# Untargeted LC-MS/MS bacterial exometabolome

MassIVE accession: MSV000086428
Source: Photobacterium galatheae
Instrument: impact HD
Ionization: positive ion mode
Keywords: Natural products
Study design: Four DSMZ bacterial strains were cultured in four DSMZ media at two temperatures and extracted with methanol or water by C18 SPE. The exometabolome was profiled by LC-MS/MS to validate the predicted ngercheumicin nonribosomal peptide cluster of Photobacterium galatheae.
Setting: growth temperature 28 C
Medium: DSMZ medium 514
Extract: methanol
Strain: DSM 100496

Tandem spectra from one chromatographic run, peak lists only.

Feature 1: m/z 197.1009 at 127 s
(70.014 268)
(72.886 119)
(90.901 203)
(98.014 157)
(98.931 644)
(116.946 460)
(124.073 335)
(132.920 722)
(134.959 175)
(141.103 80)
(142.918 206)
(150.934 1000)
(154.040 669)
(155.942 130)
(168.948 181)
(169.101 192)
(173.954 183)
(197.101 185)

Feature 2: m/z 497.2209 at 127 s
(86.048 139)
(119.010 54)
(136.039 1000)
(137.043 123)
(156.042 38)
(183.084 45)
(201.096 364)
(202.103 46)
(207.086 44)
(219.108 119)
(229.094 89)
(233.068 124)
(251.081 331)
(252.083 45)
(279.080 368)
(280.083 91)
(316.135 45)
(334.149 39)

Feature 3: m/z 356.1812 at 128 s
(86.049 1000)
(98.931 118)
(112.045 123)
(115.047 148)
(116.031 141)
(155.048 333)
(173.025 148)
(173.060 490)
(197.074 361)
(211.082 137)
(270.127 878)
(271.130 120)
(301.144 218)
(312.116 277)
(313.092 153)
(329.143 532)
(330.144 183)
(331.104 205)

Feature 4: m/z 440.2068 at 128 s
(70.013 440)
(86.012 48)
(141.030 48)
(155.048 55)
(169.029 161)
(169.102 1000)
(170.104 150)
(175.077 49)
(183.047 214)
(189.057 52)
(197.102 114)
(226.129 50)
(238.097 117)
(266.094 825)
(267.096 137)
(272.140 120)
(337.174 599)
(338.178 138)

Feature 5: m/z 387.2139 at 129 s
(70.013 228)
(74.010 49)
(86.049 62)
(113.030 44)
(116.946 52)
(127.048 299)
(131.044 83)
(132.028 39)
(132.063 38)
(155.047 296)
(159.043 79)
(183.119 103)
(229.131 1000)
(230.135 98)
(238.096 92)
(286.157 146)
(361.115 47)
(369.204 40)

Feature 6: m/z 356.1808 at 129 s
(70.014 174)
(86.049 872)
(110.030 139)
(112.045 218)
(115.044 172)
(116.030 152)
(155.048 220)
(173.025 112)
(173.061 531)
(197.077 206)
(270.126 1000)
(271.127 117)
(284.118 109)
(292.967 100)
(301.147 172)
(312.115 234)
(329.142 472)
(331.103 181)

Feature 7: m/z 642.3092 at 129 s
(70.014 249)
(127.048 202)
(155.048 511)
(169.102 1000)
(197.100 250)
(217.094 860)
(252.077 214)
(254.129 199)
(256.108 333)
(270.089 711)
(274.121 658)
(341.169 816)
(342.172 181)
(369.165 529)
(398.192 498)
(426.189 612)
(470.254 463)
(642.309 487)

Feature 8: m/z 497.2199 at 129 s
(86.014 57)
(86.049 141)
(119.008 43)
(127.046 55)
(136.039 1000)
(137.042 117)
(155.049 48)
(156.045 52)
(183.083 60)
(189.059 58)
(201.097 398)
(219.111 123)
(229.094 85)
(233.069 134)
(251.081 465)
(252.084 76)
(279.079 329)
(316.135 61)

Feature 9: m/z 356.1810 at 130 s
(70.013 224)
(86.049 962)
(110.030 129)
(112.045 302)
(115.046 192)
(116.030 282)
(129.063 99)
(140.045 107)
(155.048 364)
(173.024 120)
(173.062 799)
(197.075 332)
(270.126 1000)
(301.145 211)
(312.112 258)
(329.142 522)
(330.146 108)
(331.104 111)

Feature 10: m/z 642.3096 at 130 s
(70.014 250)
(127.049 181)
(155.048 348)
(169.102 786)
(217.093 825)
(252.078 200)
(254.131 171)
(256.109 275)
(270.088 463)
(274.121 683)
(323.157 194)
(341.169 1000)
(342.173 259)
(369.165 429)
(398.193 482)
(426.190 539)
(470.255 442)
(642.307 533)

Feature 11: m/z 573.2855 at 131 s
(86.013 100)
(171.046 194)
(185.099 106)
(189.058 157)
(201.096 263)
(213.098 120)
(229.095 185)
(258.125 124)
(286.085 481)
(286.121 125)
(304.133 95)
(361.160 111)
(371.181 281)
(385.160 166)
(399.178 365)
(474.215 1000)
(475.217 229)
(573.286 481)

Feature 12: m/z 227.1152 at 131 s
(67.997 109)
(70.013 82)
(86.012 363)
(86.048 408)
(114.013 506)
(114.049 131)
(124.073 78)
(136.074 306)
(143.046 92)
(153.105 220)
(157.999 75)
(158.066 79)
(169.029 97)
(170.037 1000)
(171.043 92)
(171.117 76)
(199.116 340)
(227.115 753)

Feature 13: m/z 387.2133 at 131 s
(70.013 339)
(98.931 302)
(110.029 130)
(116.945 206)
(127.048 446)
(131.044 131)
(134.959 212)
(155.048 280)
(159.043 131)
(171.045 115)
(183.119 268)
(227.117 114)
(229.132 1000)
(238.096 126)
(286.157 333)
(319.102 145)
(343.105 191)
(361.116 353)

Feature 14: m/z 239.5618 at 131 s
(83.996 130)
(98.930 1000)
(105.025 125)
(116.946 540)
(134.959 462)
(139.966 219)
(152.975 150)
(156.020 255)
(167.986 178)
(174.044 184)
(183.050 161)
(188.045 135)
(197.049 187)
(202.053 145)
(206.055 229)
(224.996 156)
(228.040 124)
(233.024 129)

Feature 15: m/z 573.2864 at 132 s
(86.013 140)
(171.045 263)
(185.099 116)
(189.058 137)
(201.096 291)
(213.098 127)
(229.096 163)
(258.125 132)
(272.103 103)
(286.086 519)
(286.122 141)
(304.135 142)
(371.182 365)
(385.163 110)
(399.178 302)
(474.214 1000)
(475.216 245)
(573.287 504)

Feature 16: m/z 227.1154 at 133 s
(67.996 97)
(70.013 77)
(86.012 557)
(86.049 452)
(114.013 687)
(114.049 216)
(126.017 69)
(136.075 524)
(143.047 107)
(153.105 306)
(154.088 105)
(157.999 67)
(158.065 62)
(169.028 59)
(170.037 687)
(171.043 100)
(199.117 518)
(227.115 1000)

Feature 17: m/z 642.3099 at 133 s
(70.013 242)
(127.047 281)
(155.047 476)
(169.102 951)
(217.093 1000)
(224.079 199)
(252.077 265)
(254.128 280)
(256.109 383)
(270.089 682)
(274.122 873)
(323.155 283)
(341.168 975)
(369.167 437)
(398.194 469)
(426.191 719)
(470.255 431)
(642.309 665)

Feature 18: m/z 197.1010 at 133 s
(70.014 188)
(72.885 153)
(90.900 206)
(98.015 117)
(98.930 447)
(111.942 118)
(116.945 265)
(124.072 170)
(132.920 789)
(134.959 285)
(142.917 125)
(150.934 1000)
(152.973 121)
(154.040 504)
(155.940 116)
(168.947 210)
(169.102 249)
(197.101 211)

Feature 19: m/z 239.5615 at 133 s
(70.014 86)
(84.031 78)
(86.049 92)
(98.930 1000)
(113.947 118)
(116.945 763)
(134.960 554)
(139.968 122)
(152.972 265)
(157.978 118)
(158.963 113)
(170.021 96)
(174.042 190)
(176.975 92)
(183.048 112)
(185.967 80)
(194.978 132)
(200.990 115)

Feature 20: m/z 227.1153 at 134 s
(67.997 184)
(70.013 57)
(71.992 85)
(86.013 753)
(86.049 219)
(114.014 421)
(114.050 338)
(124.072 55)
(136.075 366)
(137.077 66)
(143.044 106)
(153.105 227)
(154.091 81)
(169.028 53)
(170.037 415)
(181.104 101)
(199.117 378)
(227.115 1000)

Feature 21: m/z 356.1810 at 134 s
(70.012 158)
(86.049 1000)
(112.045 245)
(115.045 197)
(116.030 241)
(127.012 105)
(129.064 111)
(155.048 280)
(172.078 128)
(173.025 106)
(173.061 708)
(197.074 291)
(214.105 161)
(270.125 969)
(271.127 189)
(301.146 258)
(312.116 319)
(329.143 673)

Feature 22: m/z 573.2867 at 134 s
(86.012 167)
(143.045 178)
(171.044 275)
(189.059 220)
(201.097 333)
(213.098 191)
(229.095 240)
(258.126 151)
(272.106 145)
(286.085 573)
(286.121 136)
(304.133 120)
(371.182 370)
(385.163 125)
(399.178 307)
(474.215 1000)
(475.217 287)
(573.286 539)

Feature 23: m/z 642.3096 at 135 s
(70.012 301)
(127.049 260)
(155.048 469)
(169.102 864)
(217.094 1000)
(224.079 224)
(252.077 234)
(254.130 247)
(256.108 407)
(270.091 615)
(274.121 822)
(323.156 207)
(341.167 847)
(369.166 386)
(398.194 623)
(426.192 659)
(470.258 423)
(642.313 576)

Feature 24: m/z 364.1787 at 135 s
(86.012 804)
(86.048 258)
(98.930 226)
(112.045 299)
(115.045 284)
(116.030 341)
(143.046 1000)
(143.082 254)
(171.045 647)
(197.075 214)
(312.114 476)
(319.105 191)
(329.139 251)
(329.180 760)
(336.176 306)
(343.105 290)
(361.118 668)
(364.179 187)

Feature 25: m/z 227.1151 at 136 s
(67.997 162)
(71.993 99)
(86.012 672)
(86.048 159)
(114.013 383)
(114.050 360)
(125.033 47)
(126.016 43)
(136.075 369)
(143.046 111)
(153.105 164)
(154.088 65)
(170.037 363)
(181.103 60)
(182.089 59)
(199.117 277)
(210.086 64)
(227.115 1000)

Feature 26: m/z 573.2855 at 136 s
(86.012 162)
(127.049 233)
(155.048 280)
(171.045 321)
(189.058 364)
(201.097 396)
(229.095 231)
(258.124 200)
(272.103 213)
(286.085 544)
(286.123 169)
(304.131 165)
(371.181 270)
(399.176 309)
(412.211 177)
(474.213 1000)
(475.216 253)
(573.285 613)

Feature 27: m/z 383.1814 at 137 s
(70.014 584)
(98.931 570)
(116.945 374)
(134.959 192)
(169.028 243)
(169.103 446)
(209.103 186)
(215.114 1000)
(227.115 178)
(266.094 284)
(299.051 213)
(301.090 212)
(319.103 312)
(341.066 238)
(343.107 391)
(359.078 900)
(360.083 175)
(361.115 725)

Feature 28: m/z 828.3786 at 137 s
(169.102 197)
(189.058 159)
(217.093 126)
(254.129 111)
(274.121 194)
(369.166 132)
(426.191 117)
(470.255 402)
(527.244 192)
(529.182 106)
(537.227 120)
(555.239 424)
(556.242 135)
(612.261 286)
(613.266 123)
(614.277 185)
(642.276 335)
(828.379 1000)

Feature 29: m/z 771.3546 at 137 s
(155.047 111)
(169.102 256)
(217.093 227)
(256.109 103)
(260.104 145)
(274.120 233)
(353.132 141)
(452.207 474)
(453.209 127)
(470.220 239)
(470.255 354)
(480.204 223)
(498.216 280)
(527.274 96)
(537.226 117)
(555.240 231)
(642.277 91)
(771.356 1000)

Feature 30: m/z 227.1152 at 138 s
(67.997 163)
(71.993 88)
(79.999 40)
(86.012 699)
(86.049 115)
(114.014 378)
(114.050 326)
(125.031 48)
(136.075 355)
(143.046 94)
(153.104 123)
(154.089 95)
(170.037 365)
(171.041 37)
(182.090 47)
(183.119 42)
(199.117 277)
(227.115 1000)

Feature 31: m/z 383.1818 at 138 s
(70.013 594)
(83.996 116)
(98.931 299)
(116.945 194)
(134.959 153)
(141.029 177)
(155.049 143)
(169.029 213)
(169.102 450)
(183.047 124)
(215.114 1000)
(266.096 331)
(299.051 126)
(337.172 140)
(341.066 127)
(343.106 218)
(359.078 506)
(361.116 350)

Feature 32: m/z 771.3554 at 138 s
(155.047 133)
(169.101 298)
(217.093 278)
(256.109 128)
(274.119 281)
(302.080 125)
(341.170 143)
(353.133 121)
(452.206 582)
(453.208 137)
(470.221 291)
(470.252 329)
(480.203 313)
(498.216 403)
(499.220 118)
(537.227 143)
(555.238 258)
(771.356 1000)

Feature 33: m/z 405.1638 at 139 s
(86.050 26)
(116.945 29)
(120.041 27)
(209.027 62)
(227.118 48)
(230.119 33)
(252.098 25)
(261.102 27)
(288.078 23)
(290.090 31)
(306.090 1000)
(307.094 144)
(323.185 21)
(343.105 25)
(359.153 20)
(361.114 32)
(393.135 22)
(405.165 617)

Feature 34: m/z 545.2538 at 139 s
(86.013 167)
(86.049 88)
(127.048 35)
(132.027 45)
(136.038 28)
(143.045 122)
(147.041 59)
(155.049 66)
(171.045 227)
(173.024 37)
(187.077 67)
(189.057 72)
(215.114 32)
(227.115 36)
(229.094 32)
(260.103 1000)
(261.106 101)
(262.106 31)

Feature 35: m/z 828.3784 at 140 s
(155.048 108)
(169.103 139)
(189.058 146)
(217.093 144)
(274.121 144)
(341.170 101)
(369.164 92)
(383.182 83)
(389.156 86)
(426.191 110)
(470.255 336)
(527.244 246)
(537.226 122)
(555.239 380)
(556.241 111)
(612.264 251)
(642.311 120)
(828.379 1000)

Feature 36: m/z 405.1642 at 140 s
(83.996 71)
(86.013 79)
(86.048 70)
(98.930 132)
(116.946 71)
(120.041 92)
(127.048 63)
(132.027 60)
(164.074 63)
(189.057 70)
(194.973 61)
(209.027 90)
(301.093 62)
(306.090 1000)
(307.095 130)
(319.103 128)
(361.117 75)
(405.166 737)

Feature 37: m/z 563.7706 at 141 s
(120.042 207)
(127.048 124)
(145.063 68)
(155.048 217)
(173.060 125)
(177.073 81)
(189.058 1000)
(212.077 336)
(217.093 161)
(229.094 71)
(230.091 157)
(256.106 87)
(274.120 144)
(337.093 95)
(341.068 60)
(349.175 298)
(350.176 59)
(377.170 142)

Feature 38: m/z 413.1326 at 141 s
(70.013 113)
(86.013 158)
(86.049 200)
(110.029 62)
(120.041 70)
(124.011 120)
(127.048 61)
(129.064 71)
(132.028 588)
(136.025 1000)
(141.029 64)
(152.011 175)
(155.048 83)
(162.009 611)
(171.047 70)
(227.115 753)
(228.118 81)
(281.081 266)

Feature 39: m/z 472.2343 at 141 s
(70.013 114)
(86.012 213)
(86.049 220)
(127.048 538)
(155.047 656)
(155.085 87)
(183.083 79)
(187.079 985)
(188.081 98)
(189.058 1000)
(190.061 74)
(201.096 460)
(227.079 75)
(227.115 194)
(229.095 90)
(244.107 653)
(245.112 83)
(249.100 133)

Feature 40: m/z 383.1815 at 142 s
(70.013 463)
(98.931 318)
(116.946 158)
(141.031 185)
(169.102 520)
(215.114 738)
(227.114 176)
(266.093 234)
(281.039 150)
(283.078 311)
(299.052 532)
(301.092 1000)
(317.065 226)
(319.103 611)
(341.067 596)
(343.103 888)
(359.078 307)
(361.116 218)

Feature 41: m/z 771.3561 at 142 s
(132.026 258)
(155.048 318)
(169.102 253)
(189.059 615)
(217.092 411)
(227.115 391)
(229.093 256)
(260.104 785)
(274.120 287)
(302.081 224)
(452.205 522)
(470.221 382)
(470.249 319)
(480.205 312)
(498.215 370)
(545.253 268)
(555.241 380)
(771.358 1000)

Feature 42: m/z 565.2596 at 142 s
(86.013 91)
(120.041 266)
(145.061 92)
(155.048 244)
(173.061 120)
(177.072 115)
(189.058 1000)
(190.061 107)
(212.077 379)
(213.079 55)
(227.115 92)
(229.096 54)
(230.091 142)
(331.164 74)
(337.091 176)
(341.066 152)
(349.174 229)
(507.186 122)

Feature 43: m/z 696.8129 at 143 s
(155.048 36)
(171.044 35)
(187.079 37)
(189.058 175)
(227.115 1000)
(228.119 107)
(229.095 40)
(244.108 47)
(249.099 329)
(318.114 62)
(359.167 70)
(386.191 34)
(453.264 56)
(470.219 50)
(472.235 128)
(529.758 73)
(530.259 49)
(585.251 37)

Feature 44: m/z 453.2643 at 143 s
(86.012 38)
(86.049 49)
(153.105 68)
(173.061 17)
(181.104 148)
(182.106 21)
(199.117 34)
(209.102 36)
(227.115 1000)
(228.119 127)
(229.121 12)
(270.127 16)

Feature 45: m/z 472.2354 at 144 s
(70.013 183)
(86.012 104)
(86.049 350)
(127.048 604)
(132.027 99)
(155.048 637)
(173.062 588)
(183.082 130)
(187.079 1000)
(189.058 394)
(201.097 604)
(226.096 147)
(227.116 489)
(244.107 607)
(245.109 105)
(249.100 425)
(301.091 197)
(319.104 113)

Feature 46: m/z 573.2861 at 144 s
(86.013 114)
(132.028 62)
(143.046 76)
(171.045 175)
(185.100 78)
(189.096 64)
(201.097 120)
(213.097 112)
(214.094 62)
(229.095 66)
(286.085 1000)
(287.088 163)
(371.181 230)
(385.161 138)
(399.179 216)
(474.213 716)
(475.217 190)
(573.286 460)

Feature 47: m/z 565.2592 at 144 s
(86.013 137)
(120.040 306)
(132.027 94)
(145.061 83)
(155.048 175)
(173.061 137)
(177.072 89)
(189.059 1000)
(212.078 403)
(227.114 154)
(229.095 114)
(230.091 108)
(337.090 212)
(341.065 120)
(349.175 190)
(359.079 80)
(377.170 82)
(507.185 167)

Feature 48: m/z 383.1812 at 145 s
(70.014 257)
(83.996 151)
(98.932 352)
(116.945 184)
(120.041 263)
(129.064 148)
(209.101 163)
(215.113 139)
(227.113 219)
(281.039 228)
(283.078 301)
(299.051 524)
(301.091 1000)
(319.104 429)
(341.065 404)
(343.103 702)
(359.080 414)
(361.114 324)

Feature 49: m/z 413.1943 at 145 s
(67.998 15)
(70.013 13)
(86.012 161)
(86.049 211)
(87.052 15)
(113.031 13)
(114.014 23)
(120.041 15)
(127.048 16)
(132.028 1000)
(133.032 56)
(136.039 36)
(141.030 50)
(143.082 17)
(169.030 53)
(227.115 32)
(245.127 16)
(254.130 29)

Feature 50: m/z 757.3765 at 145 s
(132.028 132)
(213.098 87)
(286.085 175)
(371.181 112)
(385.161 149)
(399.178 220)
(456.201 95)
(470.255 82)
(498.253 169)
(499.248 194)
(527.243 311)
(555.275 87)
(598.320 160)
(626.316 405)
(627.317 134)
(658.306 313)
(659.307 125)
(757.378 1000)

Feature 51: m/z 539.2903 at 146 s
(70.014 35)
(112.046 45)
(115.046 62)
(116.030 111)
(132.028 36)
(172.077 35)
(197.075 71)
(211.082 248)
(212.085 50)
(255.124 65)
(268.109 95)
(396.227 35)
(407.196 61)
(424.224 119)
(442.234 141)
(443.237 33)
(480.241 30)
(539.292 1000)

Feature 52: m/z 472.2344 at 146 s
(70.013 222)
(86.013 133)
(86.049 298)
(116.029 142)
(127.048 711)
(132.028 370)
(155.048 817)
(156.050 129)
(173.061 464)
(187.079 1000)
(189.059 179)
(201.097 625)
(226.095 161)
(227.114 278)
(229.095 127)
(229.132 161)
(244.108 619)
(405.166 146)

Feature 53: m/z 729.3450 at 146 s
(132.027 518)
(155.047 304)
(173.060 215)
(187.078 479)
(189.059 188)
(201.061 168)
(244.107 631)
(286.086 204)
(327.115 155)
(371.181 146)
(373.124 500)
(399.178 198)
(433.168 161)
(458.216 383)
(486.217 443)
(487.218 193)
(543.238 255)
(729.345 1000)

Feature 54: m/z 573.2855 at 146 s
(86.013 226)
(116.030 161)
(132.027 377)
(143.046 177)
(155.047 184)
(171.045 469)
(173.062 327)
(189.059 318)
(201.095 150)
(231.073 206)
(286.086 963)
(286.122 1000)
(371.183 238)
(385.161 174)
(399.177 211)
(474.213 618)
(475.217 165)
(573.286 401)

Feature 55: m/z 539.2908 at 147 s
(70.013 40)
(112.045 71)
(115.046 59)
(116.029 124)
(132.028 72)
(141.066 35)
(189.057 40)
(197.075 90)
(211.082 327)
(255.123 62)
(268.110 107)
(396.227 53)
(407.192 55)
(424.223 124)
(425.224 35)
(442.233 114)
(443.237 30)
(539.291 1000)

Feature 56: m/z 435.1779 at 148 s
(86.013 94)
(86.049 51)
(110.030 37)
(120.040 65)
(127.049 40)
(132.028 381)
(154.014 102)
(190.030 49)
(209.028 103)
(257.097 37)
(275.110 83)
(276.113 145)
(277.116 35)
(304.111 98)
(322.122 513)
(323.126 92)
(425.162 58)
(435.178 1000)

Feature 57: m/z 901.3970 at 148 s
(132.028 812)
(189.059 129)
(260.103 1000)
(286.086 232)
(286.124 211)
(357.125 261)
(373.199 188)
(413.192 492)
(435.176 730)
(436.180 122)
(492.196 323)
(529.183 278)
(613.291 113)
(614.277 275)
(641.289 238)
(642.276 919)
(643.278 431)
(901.403 927)

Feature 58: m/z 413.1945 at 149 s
(83.997 16)
(86.012 139)
(86.049 210)
(87.053 10)
(114.013 21)
(127.047 13)
(132.028 1000)
(133.031 66)
(136.039 11)
(141.029 56)
(143.082 22)
(169.029 54)
(245.128 19)
(254.128 19)

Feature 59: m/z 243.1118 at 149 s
(83.996 1000)
(84.032 53)
(86.012 39)
(86.049 500)
(98.930 327)
(116.944 280)
(132.063 148)
(134.960 118)
(139.964 51)
(152.975 124)
(157.981 55)
(182.977 49)
(185.963 81)
(187.995 66)
(197.100 59)
(200.991 83)
(206.010 49)
(224.018 63)

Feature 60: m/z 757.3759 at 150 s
(132.028 140)
(213.097 84)
(286.085 245)
(371.182 94)
(385.162 177)
(399.178 182)
(456.203 109)
(470.254 95)
(498.251 115)
(499.248 156)
(527.244 316)
(528.247 101)
(555.275 87)
(598.318 151)
(626.316 381)
(627.317 125)
(658.306 268)
(757.376 1000)
